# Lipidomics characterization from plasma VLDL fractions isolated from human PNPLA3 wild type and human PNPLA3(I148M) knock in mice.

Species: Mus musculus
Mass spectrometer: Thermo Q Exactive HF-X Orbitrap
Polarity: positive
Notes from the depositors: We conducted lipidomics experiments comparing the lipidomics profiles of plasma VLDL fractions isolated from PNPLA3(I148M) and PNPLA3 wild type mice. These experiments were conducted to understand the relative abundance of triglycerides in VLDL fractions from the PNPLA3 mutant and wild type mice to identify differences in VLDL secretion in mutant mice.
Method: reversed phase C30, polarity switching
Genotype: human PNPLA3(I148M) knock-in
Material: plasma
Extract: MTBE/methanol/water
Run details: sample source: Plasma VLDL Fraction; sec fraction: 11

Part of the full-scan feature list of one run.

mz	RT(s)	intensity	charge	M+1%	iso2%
329.2056	1528	1.6e5	-	-	-
202.1915	1528	1.6e5	-	-	-
287.2076	1528	1.5e5	-	-	-
204.1594	1528	1.4e5	-	-	-
248.1868	1528	1.4e5	-	-	-
347.1937	1528	1.4e5	-	-	-
239.0802	1528	1.0e5	-	-	-
240.1822	1529	3.2e5	-	-	-
349.2708	1529	2.6e5	-	-	-
333.2144	1529	1.9e5	-	-	-
273.1921	1530	3.1e5	-	-	-
201.1712	1530	2.8e5	-	-	-
307.0314	1530	1.8e5	-	-	-
275.1865	1530	1.8e5	-	-	-
231.1815	1530	1.6e5	-	-	-
214.1663	1530	1.6e5	-	-	-
305.2335	1530	1.5e5	-	-	-
252.1896	1530	1.4e5	-	-	-
231.0935	1530	1.1e5	-	-	-
280.2130	1531	2.0e5	-	-	-
303.2178	1531	1.5e5	-	-	-
312.1776	1531	1.2e5	-	-	-
289.1769	1531	1.2e5	-	-	-
360.1578	1532	2.0e5	-	-	-
383.2515	1532	1.9e5	-	-	-
351.1888	1532	1.3e5	-	-	-
201.1599	1532	1.2e5	-	-	-
257.0704	1532	1.1e5	-	-	-
230.1613	1533	2.4e5	-	-	-
254.1974	1533	2.0e5	-	-	-
435.2209	1533	1.4e5	-	-	-
349.1729	1533	1.2e5	-	-	-
303.2289	1533	1.1e5	-	-	-
341.2043	1534	1.0e5	-	-	-
208.1445	1534	1.0e5	-	-	-
201.0084	1534	2.5e5	-	-	-
373.9627	1534	1.6e5	-	-	-
275.1613	1535	3.6e5	-	-	-
260.1834	1535	1.4e5	-	-	-
259.0701	1535	1.0e5	-	-	-
326.1934	1535	9.9e4	-	-	-
266.2419	1536	1.7e5	-	-	-
244.0857	1536	1.3e5	-	-	-
314.1932	1537	2.0e5	-	-	-
288.1781	1538	3.8e5	-	-	-
302.1933	1538	2.7e5	-	-	-
359.2152	1538	1.9e5	-	-	-
225.2322	1538	1.6e5	-	-	-
285.2031	1539	2.0e5	-	-	-
274.1657	1539	1.5e5	-	-	-
248.1616	1539	1.5e5	-	-	-
242.0797	1539	1.2e5	-	-	-
231.1568	1539	1.1e5	-	-	-
237.1461	1539	1.0e5	-	-	-
301.1979	1540	2.0e5	-	-	-
261.1669	1540	1.3e5	-	-	-
220.9347	1540	1.0e5	-	-	-
242.1613	1541	3.5e5	-	-	-
294.1671	1541	2.6e5	-	-	-
272.1835	1541	1.3e5	-	-	-
233.1146	1541	9.8e4	-	-	-
573.9003	1543	3.5e5	-	-	-
212.1139	1543	1.1e5	-	-	-
316.0017	1544	2.0e5	-	-	-
250.1038	1544	1.3e5	-	-	-
218.0715	1545	3.1e5	-	-	-
248.1058	1545	2.6e5	-	-	-
294.1110	1545	2.2e5	-	-	-
220.0697	1545	1.7e5	-	-	-
376.1642	1545	9.5e4	-	-	-
214.0500	1546	1.3e5	-	-	-
204.0553	1546	1.1e5	-	-	-
351.1286	1547	2.8e5	-	-	-
247.0498	1547	2.0e5	-	-	-
245.0811	1547	1.1e5	-	-	-
227.0905	1548	3.4e5	-	-	-
399.2444	1548	1.7e5	-	-	-
296.9707	1549	2.3e5	-	-	-
239.1612	1549	1.2e5	-	-	-
353.1239	1549	1.1e5	-	-	-
296.1094	1549	9.5e4	-	-	-
225.0551	1550	1.0e5	-	-	-
226.0500	1551	1.2e5	-	-	-
224.0680	1551	1.1e5	-	-	-
323.9315	1560	1.4e5	-	-	-
225.0656	1562	2.5e5	-	-	-
371.1700	1600	9.5e4	-	-	-
417.1756	1603	1.5e5	-	-	-
